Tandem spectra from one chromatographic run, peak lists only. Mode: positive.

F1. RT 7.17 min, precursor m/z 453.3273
m/z 104.950, Int. 3; m/z 120.947, Int. 1; m/z 144.043, Int. 2; m/z 184.861, Int. 2; m/z 188.016, Int. 15; m/z 189.018, Int. 2; m/z 195.063, Int. 1; m/z 345.080, Int. 1; m/z 451.311, Int. 1; m/z 453.328, Int. 100

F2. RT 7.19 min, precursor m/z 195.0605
m/z 83.013, Int. 7; m/z 108.998, Int. 4; m/z 110.030, Int. 23; m/z 123.004, Int. 12; m/z 138.030, Int. 100; m/z 139.032, Int. 7; m/z 195.060, Int. 27

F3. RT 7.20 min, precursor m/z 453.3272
m/z 120.947, Int. 1; m/z 165.058, Int. 1; m/z 184.858, Int. 2; m/z 186.971, Int. 1; m/z 188.016, Int. 20; m/z 189.021, Int. 3; m/z 453.327, Int. 100

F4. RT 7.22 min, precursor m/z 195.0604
m/z 83.013, Int. 5; m/z 110.029, Int. 22; m/z 123.004, Int. 15; m/z 138.030, Int. 100; m/z 139.033, Int. 7; m/z 195.060, Int. 24

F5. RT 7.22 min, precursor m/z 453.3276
m/z 104.949, Int. 1; m/z 184.861, Int. 1; m/z 188.016, Int. 16; m/z 189.020, Int. 3; m/z 451.201, Int. 1; m/z 451.314, Int. 1; m/z 453.327, Int. 100

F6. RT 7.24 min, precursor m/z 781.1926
m/z 104.950, Int. 2; m/z 184.862, Int. 2; m/z 291.143, Int. 2; m/z 587.536, Int. 2; m/z 588.556, Int. 2; m/z 597.442, Int. 5; m/z 778.478, Int. 2; m/z 778.546, Int. 2; m/z 779.533, Int. 3; m/z 781.193, Int. 100

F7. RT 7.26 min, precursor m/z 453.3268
m/z 104.951, Int. 3; m/z 174.999, Int. 2; m/z 184.861, Int. 5; m/z 186.966, Int. 2; m/z 188.016, Int. 20; m/z 189.022, Int. 3; m/z 209.055, Int. 2; m/z 237.089, Int. 2; m/z 451.309, Int. 2; m/z 453.327, Int. 100

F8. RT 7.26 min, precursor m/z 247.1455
m/z 107.020, Int. 8; m/z 124.048, Int. 100; m/z 125.051, Int. 12; m/z 148.051, Int. 14; m/z 165.084, Int. 15; m/z 184.863, Int. 5

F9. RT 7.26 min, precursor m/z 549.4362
m/z 134.968, Int. 2; m/z 184.860, Int. 4; m/z 284.976, Int. 1; m/z 298.329, Int. 2; m/z 323.135, Int. 1; m/z 346.778, Int. 2; m/z 547.317, Int. 2; m/z 547.433, Int. 2; m/z 549.436, Int. 100

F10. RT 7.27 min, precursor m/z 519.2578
m/z 104.949, Int. 3; m/z 133.995, Int. 2; m/z 184.862, Int. 7; m/z 186.966, Int. 2; m/z 503.208, Int. 2; m/z 516.435, Int. 2; m/z 517.226, Int. 2; m/z 517.370, Int. 2; m/z 517.457, Int. 2; m/z 519.258, Int. 100

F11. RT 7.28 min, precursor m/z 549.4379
m/z 104.948, Int. 1; m/z 123.003, Int. 1; m/z 184.858, Int. 2; m/z 186.967, Int. 1; m/z 195.061, Int. 1; m/z 237.084, Int. 1; m/z 298.332, Int. 1; m/z 346.776, Int. 2; m/z 547.306, Int. 1; m/z 549.438, Int. 100

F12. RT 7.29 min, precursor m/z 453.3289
m/z 104.949, Int. 2; m/z 107.924, Int. 2; m/z 163.045, Int. 3; m/z 164.046, Int. 2; m/z 184.860, Int. 2; m/z 186.968, Int. 3; m/z 188.017, Int. 16; m/z 189.022, Int. 4; m/z 195.058, Int. 2; m/z 453.329, Int. 100

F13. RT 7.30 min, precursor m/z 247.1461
m/z 80.901, Int. 9; m/z 104.952, Int. 6; m/z 124.049, Int. 100; m/z 125.052, Int. 17; m/z 148.052, Int. 27; m/z 184.861, Int. 16

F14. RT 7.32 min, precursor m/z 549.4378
m/z 104.949, Int. 2; m/z 123.002, Int. 1; m/z 184.863, Int. 2; m/z 263.145, Int. 1; m/z 279.222, Int. 2; m/z 347.783, Int. 1; m/z 546.401, Int. 1; m/z 547.387, Int. 3; m/z 547.434, Int. 1; m/z 549.438, Int. 100

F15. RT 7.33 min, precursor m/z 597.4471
m/z 184.863, Int. 5; m/z 301.199, Int. 9; m/z 341.194, Int. 100; m/z 342.199, Int. 19; m/z 519.262, Int. 11; m/z 597.448, Int. 82

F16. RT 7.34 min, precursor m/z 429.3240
m/z 104.953, Int. 8; m/z 167.040, Int. 9; m/z 184.864, Int. 17; m/z 185.861, Int. 13; m/z 309.265, Int. 4; m/z 429.326, Int. 100

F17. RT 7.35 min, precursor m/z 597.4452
m/z 184.860, Int. 5; m/z 281.126, Int. 4; m/z 301.194, Int. 9; m/z 302.211, Int. 4; m/z 341.194, Int. 91; m/z 342.197, Int. 18; m/z 429.333, Int. 4; m/z 519.258, Int. 20; m/z 595.378, Int. 5; m/z 597.448, Int. 100

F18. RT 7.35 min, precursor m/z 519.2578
m/z 104.950, Int. 2; m/z 175.002, Int. 1; m/z 184.859, Int. 3; m/z 517.278, Int. 2; m/z 517.371, Int. 3; m/z 519.256, Int. 100

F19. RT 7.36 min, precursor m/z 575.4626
m/z 104.950, Int. 11; m/z 123.003, Int. 6; m/z 319.207, Int. 14; m/z 320.223, Int. 5; m/z 514.255, Int. 6; m/z 573.299, Int. 10; m/z 573.409, Int. 17; m/z 573.486, Int. 19; m/z 575.463, Int. 100

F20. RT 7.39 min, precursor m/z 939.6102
m/z 659.358, Int. 5; m/z 939.611, Int. 100

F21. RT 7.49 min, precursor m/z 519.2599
m/z 517.264, Int. 3; m/z 517.362, Int. 7; m/z 517.425, Int. 3; m/z 519.258, Int. 100

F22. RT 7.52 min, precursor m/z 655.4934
m/z 319.211, Int. 16; m/z 337.259, Int. 6; m/z 653.519, Int. 5; m/z 655.491, Int. 100

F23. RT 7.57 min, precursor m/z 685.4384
m/z 162.967, Int. 1; m/z 323.135, Int. 1; m/z 519.259, Int. 2; m/z 601.478, Int. 1; m/z 683.471, Int. 1; m/z 683.562, Int. 1; m/z 685.438, Int. 100

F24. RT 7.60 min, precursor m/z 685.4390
m/z 324.150, Int. 1; m/z 497.275, Int. 1; m/z 519.257, Int. 2; m/z 647.364, Int. 1; m/z 683.638, Int. 1; m/z 685.439, Int. 100

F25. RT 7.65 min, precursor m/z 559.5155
m/z 104.951, Int. 4; m/z 184.860, Int. 6; m/z 519.264, Int. 6; m/z 557.320, Int. 4; m/z 557.488, Int. 13; m/z 559.518, Int. 100

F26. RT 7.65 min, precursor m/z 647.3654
m/z 104.950, Int. 4; m/z 137.023, Int. 3; m/z 184.860, Int. 5; m/z 186.967, Int. 4; m/z 585.511, Int. 5; m/z 587.549, Int. 5; m/z 645.448, Int. 4; m/z 645.503, Int. 5; m/z 645.555, Int. 5; m/z 647.366, Int. 100

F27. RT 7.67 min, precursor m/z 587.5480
m/z 137.019, Int. 1; m/z 519.258, Int. 1; m/z 579.934, Int. 1; m/z 585.476, Int. 1; m/z 585.526, Int. 2; m/z 587.549, Int. 100

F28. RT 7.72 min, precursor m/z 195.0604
m/z 107.030, Int. 4; m/z 110.030, Int. 19; m/z 123.004, Int. 8; m/z 138.030, Int. 100; m/z 139.032, Int. 8; m/z 195.060, Int. 27

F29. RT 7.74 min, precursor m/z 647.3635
m/z 123.001, Int. 4; m/z 337.092, Int. 4; m/z 608.421, Int. 2; m/z 609.422, Int. 2; m/z 644.498, Int. 2; m/z 645.429, Int. 2; m/z 645.518, Int. 2; m/z 647.363, Int. 100

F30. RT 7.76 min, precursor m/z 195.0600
m/z 83.012, Int. 6; m/z 108.998, Int. 5; m/z 110.029, Int. 26; m/z 123.004, Int. 15; m/z 138.030, Int. 100; m/z 139.033, Int. 8; m/z 195.060, Int. 31

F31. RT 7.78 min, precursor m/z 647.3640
m/z 291.145, Int. 6; m/z 337.102, Int. 6; m/z 608.423, Int. 11; m/z 609.426, Int. 8; m/z 645.502, Int. 9; m/z 647.361, Int. 100

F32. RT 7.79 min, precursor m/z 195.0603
m/z 110.030, Int. 18; m/z 123.003, Int. 4; m/z 138.031, Int. 100; m/z 139.033, Int. 11; m/z 195.062, Int. 33

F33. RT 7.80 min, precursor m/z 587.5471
m/z 587.461, Int. 12; m/z 587.550, Int. 100

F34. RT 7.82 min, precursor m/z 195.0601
m/z 83.012, Int. 7; m/z 107.030, Int. 5; m/z 110.029, Int. 22; m/z 123.002, Int. 14; m/z 138.030, Int. 100; m/z 139.032, Int. 5; m/z 195.059, Int. 23

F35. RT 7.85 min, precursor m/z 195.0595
m/z 83.012, Int. 5; m/z 110.029, Int. 28; m/z 123.003, Int. 15; m/z 138.029, Int. 100; m/z 139.031, Int. 5; m/z 195.061, Int. 31

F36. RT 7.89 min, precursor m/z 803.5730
m/z 217.084, Int. 5; m/z 521.309, Int. 6; m/z 522.308, Int. 4; m/z 523.315, Int. 6; m/z 629.549, Int. 4; m/z 801.597, Int. 4; m/z 803.570, Int. 100

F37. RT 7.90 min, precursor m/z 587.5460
m/z 104.951, Int. 3; m/z 562.916, Int. 2; m/z 579.928, Int. 3; m/z 585.444, Int. 4; m/z 587.547, Int. 100

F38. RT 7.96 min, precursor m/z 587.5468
m/z 104.946, Int. 2; m/z 123.000, Int. 4; m/z 186.970, Int. 2; m/z 489.300, Int. 2; m/z 519.257, Int. 3; m/z 565.906, Int. 3; m/z 580.937, Int. 2; m/z 585.452, Int. 11; m/z 585.533, Int. 3; m/z 587.546, Int. 100

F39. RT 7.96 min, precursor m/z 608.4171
m/z 104.951, Int. 5; m/z 123.006, Int. 6; m/z 197.051, Int. 7; m/z 209.920, Int. 7; m/z 251.105, Int. 6; m/z 333.201, Int. 5; m/z 605.439, Int. 5; m/z 608.420, Int. 100

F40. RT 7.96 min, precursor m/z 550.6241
m/z 160.988, Int. 3; m/z 184.859, Int. 3; m/z 186.932, Int. 3; m/z 191.000, Int. 3; m/z 197.055, Int. 3; m/z 237.128, Int. 3; m/z 298.327, Int. 7; m/z 489.308, Int. 3; m/z 550.626, Int. 100

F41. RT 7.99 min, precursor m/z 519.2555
m/z 104.950, Int. 3; m/z 184.861, Int. 2; m/z 187.060, Int. 2; m/z 337.093, Int. 2; m/z 347.070, Int. 2; m/z 517.246, Int. 3; m/z 517.370, Int. 2; m/z 517.432, Int. 2; m/z 519.257, Int. 100

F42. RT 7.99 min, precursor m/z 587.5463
m/z 499.263, Int. 2; m/z 519.254, Int. 2; m/z 565.910, Int. 2; m/z 579.931, Int. 3; m/z 580.923, Int. 2; m/z 584.465, Int. 3; m/z 585.240, Int. 2; m/z 585.446, Int. 8; m/z 585.530, Int. 2; m/z 587.546, Int. 100

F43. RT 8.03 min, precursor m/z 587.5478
m/z 175.006, Int. 2; m/z 181.054, Int. 3; m/z 183.037, Int. 2; m/z 184.862, Int. 4; m/z 547.902, Int. 2; m/z 579.919, Int. 2; m/z 585.347, Int. 2; m/z 585.452, Int. 12; m/z 585.515, Int. 2; m/z 587.548, Int. 100

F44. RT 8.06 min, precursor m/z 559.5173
m/z 123.002, Int. 5; m/z 132.951, Int. 4; m/z 156.954, Int. 4; m/z 184.859, Int. 6; m/z 235.109, Int. 3; m/z 395.124, Int. 3; m/z 519.260, Int. 5; m/z 557.380, Int. 5; m/z 557.491, Int. 4; m/z 559.518, Int. 100

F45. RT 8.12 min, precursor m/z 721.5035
m/z 104.951, Int. 5; m/z 325.196, Int. 7; m/z 639.499, Int. 48; m/z 640.502, Int. 27; m/z 641.512, Int. 6; m/z 685.440, Int. 100

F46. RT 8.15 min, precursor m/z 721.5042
m/z 104.949, Int. 8; m/z 325.197, Int. 9; m/z 639.500, Int. 86; m/z 640.501, Int. 33; m/z 641.503, Int. 8; m/z 685.441, Int. 100; m/z 686.443, Int. 6

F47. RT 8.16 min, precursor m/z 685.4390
m/z 519.261, Int. 1; m/z 685.439, Int. 100

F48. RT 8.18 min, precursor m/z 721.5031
m/z 104.949, Int. 5; m/z 325.193, Int. 6; m/z 639.499, Int. 56; m/z 640.502, Int. 23; m/z 641.506, Int. 6; m/z 685.439, Int. 100; m/z 686.440, Int. 8

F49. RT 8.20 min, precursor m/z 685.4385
m/z 685.439, Int. 100

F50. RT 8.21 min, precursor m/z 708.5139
m/z 439.196, Int. 18; m/z 495.261, Int. 52; m/z 496.260, Int. 25; m/z 551.325, Int. 100; m/z 552.331, Int. 33; m/z 607.393, Int. 85; m/z 608.394, Int. 28; m/z 663.458, Int. 63; m/z 664.459, Int. 30; m/z 665.470, Int. 9

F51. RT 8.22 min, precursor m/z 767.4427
m/z 102.085, Int. 5; m/z 685.438, Int. 100; m/z 686.443, Int. 48; m/z 687.447, Int. 12

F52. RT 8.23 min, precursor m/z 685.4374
m/z 685.438, Int. 100

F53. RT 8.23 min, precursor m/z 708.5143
m/z 495.263, Int. 61; m/z 496.270, Int. 29; m/z 551.325, Int. 84; m/z 552.331, Int. 31; m/z 607.391, Int. 100; m/z 608.394, Int. 36; m/z 639.495, Int. 9; m/z 663.456, Int. 77; m/z 664.459, Int. 34; m/z 665.461, Int. 10

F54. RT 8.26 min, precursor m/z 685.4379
m/z 685.438, Int. 100

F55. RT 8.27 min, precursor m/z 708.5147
m/z 439.194, Int. 11; m/z 495.262, Int. 52; m/z 496.265, Int. 26; m/z 551.327, Int. 86; m/z 552.331, Int. 29; m/z 607.390, Int. 100; m/z 608.392, Int. 40; m/z 663.454, Int. 70; m/z 664.461, Int. 31; m/z 665.464, Int. 7

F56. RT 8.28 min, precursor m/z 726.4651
m/z 685.438, Int. 100; m/z 686.441, Int. 46; m/z 687.444, Int. 11

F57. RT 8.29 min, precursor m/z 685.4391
m/z 685.439, Int. 100

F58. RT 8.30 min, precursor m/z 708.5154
m/z 439.195, Int. 12; m/z 495.261, Int. 60; m/z 496.268, Int. 22; m/z 551.327, Int. 99; m/z 552.332, Int. 33; m/z 607.392, Int. 100; m/z 608.394, Int. 37; m/z 609.394, Int. 9; m/z 663.456, Int. 67; m/z 664.458, Int. 27

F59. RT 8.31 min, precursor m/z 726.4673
m/z 685.439, Int. 100; m/z 686.442, Int. 47; m/z 687.446, Int. 11

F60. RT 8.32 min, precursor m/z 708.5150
m/z 439.195, Int. 12; m/z 495.262, Int. 94; m/z 496.267, Int. 26; m/z 551.326, Int. 98; m/z 552.329, Int. 43; m/z 607.391, Int. 100; m/z 608.396, Int. 42; m/z 609.396, Int. 9; m/z 663.458, Int. 84; m/z 664.458, Int. 37

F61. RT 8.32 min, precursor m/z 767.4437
m/z 102.084, Int. 4; m/z 685.439, Int. 100; m/z 686.441, Int. 44; m/z 687.446, Int. 10

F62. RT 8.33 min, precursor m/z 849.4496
m/z 186.968, Int. 4; m/z 685.438, Int. 100; m/z 686.442, Int. 48; m/z 687.447, Int. 13

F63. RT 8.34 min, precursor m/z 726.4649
m/z 685.439, Int. 100; m/z 686.442, Int. 47; m/z 687.445, Int. 11

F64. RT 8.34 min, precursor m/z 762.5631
m/z 98.053, Int. 13; m/z 100.069, Int. 57; m/z 101.073, Int. 6; m/z 102.085, Int. 15; m/z 685.438, Int. 100; m/z 686.442, Int. 14

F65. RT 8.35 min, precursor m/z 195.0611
m/z 109.000, Int. 5; m/z 110.030, Int. 29; m/z 123.003, Int. 17; m/z 138.031, Int. 100; m/z 139.033, Int. 10; m/z 195.061, Int. 24

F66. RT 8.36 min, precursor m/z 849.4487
m/z 104.951, Int. 5; m/z 186.966, Int. 5; m/z 685.438, Int. 100; m/z 686.441, Int. 53; m/z 687.445, Int. 12

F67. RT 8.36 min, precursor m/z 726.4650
m/z 685.439, Int. 100; m/z 686.442, Int. 46; m/z 687.446, Int. 10

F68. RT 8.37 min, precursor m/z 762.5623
m/z 98.052, Int. 7; m/z 100.069, Int. 49; m/z 102.084, Int. 11; m/z 685.439, Int. 100; m/z 686.440, Int. 11

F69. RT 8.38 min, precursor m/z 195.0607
m/z 83.014, Int. 7; m/z 108.997, Int. 6; m/z 110.030, Int. 26; m/z 123.004, Int. 20; m/z 138.030, Int. 100; m/z 139.035, Int. 7; m/z 195.061, Int. 30

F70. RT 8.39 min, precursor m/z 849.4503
m/z 104.950, Int. 6; m/z 685.439, Int. 100; m/z 686.441, Int. 50; m/z 687.443, Int. 12

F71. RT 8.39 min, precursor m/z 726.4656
m/z 685.438, Int. 100; m/z 686.442, Int. 47; m/z 687.445, Int. 10

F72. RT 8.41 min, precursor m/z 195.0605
m/z 110.030, Int. 29; m/z 123.003, Int. 9; m/z 138.030, Int. 100; m/z 139.032, Int. 6; m/z 195.059, Int. 16

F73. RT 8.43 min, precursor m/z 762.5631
m/z 98.052, Int. 11; m/z 100.068, Int. 36; m/z 102.084, Int. 6; m/z 685.438, Int. 100; m/z 686.442, Int. 14

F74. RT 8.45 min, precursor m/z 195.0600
m/z 83.011, Int. 6; m/z 110.029, Int. 17; m/z 123.003, Int. 21; m/z 138.030, Int. 100; m/z 139.033, Int. 4; m/z 195.060, Int. 29

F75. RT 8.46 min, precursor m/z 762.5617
m/z 96.000, Int. 5; m/z 98.052, Int. 6; m/z 100.068, Int. 56; m/z 102.085, Int. 10; m/z 685.435, Int. 100; m/z 686.439, Int. 8

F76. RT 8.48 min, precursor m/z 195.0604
m/z 110.029, Int. 24; m/z 123.003, Int. 10; m/z 138.030, Int. 100; m/z 139.033, Int. 5; m/z 195.060, Int. 34

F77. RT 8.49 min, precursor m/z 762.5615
m/z 95.999, Int. 4; m/z 98.053, Int. 8; m/z 100.068, Int. 52; m/z 102.084, Int. 9; m/z 685.436, Int. 100; m/z 686.437, Int. 10

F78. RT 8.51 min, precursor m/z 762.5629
m/z 96.000, Int. 7; m/z 98.052, Int. 8; m/z 100.069, Int. 68; m/z 102.085, Int. 10; m/z 685.438, Int. 100; m/z 686.444, Int. 11

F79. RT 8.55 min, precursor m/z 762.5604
m/z 96.000, Int. 5; m/z 98.052, Int. 8; m/z 100.068, Int. 47; m/z 102.083, Int. 10; m/z 685.439, Int. 100; m/z 686.448, Int. 5

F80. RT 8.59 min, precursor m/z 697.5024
m/z 104.951, Int. 9; m/z 495.261, Int. 17; m/z 551.325, Int. 25; m/z 607.393, Int. 16; m/z 608.401, Int. 10; m/z 615.496, Int. 100; m/z 616.500, Int. 50; m/z 617.511, Int. 12; m/z 663.455, Int. 13; m/z 664.461, Int. 11

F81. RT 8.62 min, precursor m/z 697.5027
m/z 104.951, Int. 10; m/z 325.195, Int. 12; m/z 551.323, Int. 18; m/z 552.341, Int. 10; m/z 607.393, Int. 11; m/z 608.388, Int. 10; m/z 615.496, Int. 100; m/z 616.499, Int. 43; m/z 617.507, Int. 20; m/z 663.456, Int. 13

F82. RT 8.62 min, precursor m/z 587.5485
m/z 176.037, Int. 3; m/z 295.137, Int. 2; m/z 331.913, Int. 2; m/z 561.926, Int. 2; m/z 565.917, Int. 3; m/z 579.934, Int. 3; m/z 585.530, Int. 4; m/z 587.548, Int. 100

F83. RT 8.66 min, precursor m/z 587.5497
m/z 104.950, Int. 3; m/z 186.969, Int. 2; m/z 197.050, Int. 3; m/z 303.152, Int. 3; m/z 318.901, Int. 2; m/z 563.914, Int. 3; m/z 579.930, Int. 2; m/z 585.450, Int. 3; m/z 585.528, Int. 6; m/z 587.549, Int. 100

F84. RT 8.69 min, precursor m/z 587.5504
m/z 156.960, Int. 2; m/z 181.054, Int. 2; m/z 307.134, Int. 2; m/z 318.905, Int. 3; m/z 353.206, Int. 2; m/z 565.905, Int. 4; m/z 579.925, Int. 5; m/z 580.927, Int. 2; m/z 585.532, Int. 12; m/z 587.549, Int. 100

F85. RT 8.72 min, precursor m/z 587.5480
m/z 123.003, Int. 3; m/z 181.054, Int. 3; m/z 223.073, Int. 3; m/z 543.908, Int. 3; m/z 563.917, Int. 3; m/z 565.915, Int. 3; m/z 580.929, Int. 4; m/z 585.463, Int. 3; m/z 585.535, Int. 17; m/z 587.550, Int. 100

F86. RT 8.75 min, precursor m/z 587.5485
m/z 123.005, Int. 2; m/z 175.006, Int. 2; m/z 221.094, Int. 2; m/z 355.915, Int. 3; m/z 547.896, Int. 2; m/z 565.908, Int. 4; m/z 579.921, Int. 3; m/z 580.928, Int. 2; m/z 585.529, Int. 11; m/z 587.546, Int. 100

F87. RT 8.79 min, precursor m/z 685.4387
m/z 685.438, Int. 100

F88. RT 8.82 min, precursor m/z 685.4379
m/z 685.438, Int. 100

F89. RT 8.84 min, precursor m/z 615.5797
m/z 196.967, Int. 1; m/z 205.128, Int. 1; m/z 279.180, Int. 1; m/z 548.893, Int. 2; m/z 613.308, Int. 1; m/z 613.507, Int. 1; m/z 613.567, Int. 2; m/z 615.581, Int. 100

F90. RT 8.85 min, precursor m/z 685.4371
m/z 685.437, Int. 100

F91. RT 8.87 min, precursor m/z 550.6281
m/z 104.951, Int. 4; m/z 120.955, Int. 2; m/z 183.034, Int. 3; m/z 196.965, Int. 3; m/z 231.032, Int. 2; m/z 298.333, Int. 3; m/z 379.247, Int. 2; m/z 465.251, Int. 3; m/z 547.376, Int. 3; m/z 550.625, Int. 100

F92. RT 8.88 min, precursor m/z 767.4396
m/z 100.068, Int. 6; m/z 102.086, Int. 6; m/z 110.018, Int. 5; m/z 685.438, Int. 100; m/z 686.444, Int. 37; m/z 687.440, Int. 14; m/z 688.444, Int. 4; m/z 765.391, Int. 4

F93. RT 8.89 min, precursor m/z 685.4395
m/z 685.440, Int. 100

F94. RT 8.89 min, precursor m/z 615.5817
m/z 104.951, Int. 2; m/z 107.929, Int. 1; m/z 123.003, Int. 1; m/z 175.005, Int. 1; m/z 183.034, Int. 1; m/z 196.962, Int. 1; m/z 295.132, Int. 1; m/z 329.129, Int. 1; m/z 613.566, Int. 2; m/z 615.581, Int. 100

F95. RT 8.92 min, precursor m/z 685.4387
m/z 685.438, Int. 100

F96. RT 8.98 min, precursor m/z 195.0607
m/z 108.998, Int. 5; m/z 110.030, Int. 28; m/z 123.005, Int. 11; m/z 138.030, Int. 100; m/z 139.033, Int. 7; m/z 195.060, Int. 34

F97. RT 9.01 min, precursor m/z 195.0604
m/z 83.013, Int. 14; m/z 110.030, Int. 28; m/z 123.004, Int. 10; m/z 138.030, Int. 100; m/z 139.033, Int. 9; m/z 195.061, Int. 32

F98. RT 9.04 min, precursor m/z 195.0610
m/z 83.013, Int. 6; m/z 110.030, Int. 21; m/z 123.005, Int. 8; m/z 138.030, Int. 100; m/z 139.033, Int. 8; m/z 195.060, Int. 20

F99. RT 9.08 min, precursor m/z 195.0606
m/z 83.013, Int. 9; m/z 110.030, Int. 31; m/z 123.004, Int. 12; m/z 138.030, Int. 100; m/z 139.033, Int. 9; m/z 195.060, Int. 28

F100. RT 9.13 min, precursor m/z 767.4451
m/z 120.948, Int. 4; m/z 184.859, Int. 4; m/z 519.262, Int. 13; m/z 685.439, Int. 100; m/z 686.437, Int. 41; m/z 687.442, Int. 9

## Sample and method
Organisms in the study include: Paenibacillus peoriae KCTC 3763, Pseudomonas fluorescens
Mass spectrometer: impact HD
Extract: 50% methanol in water
Time: day 1
Material: ground coffee culture extract
Data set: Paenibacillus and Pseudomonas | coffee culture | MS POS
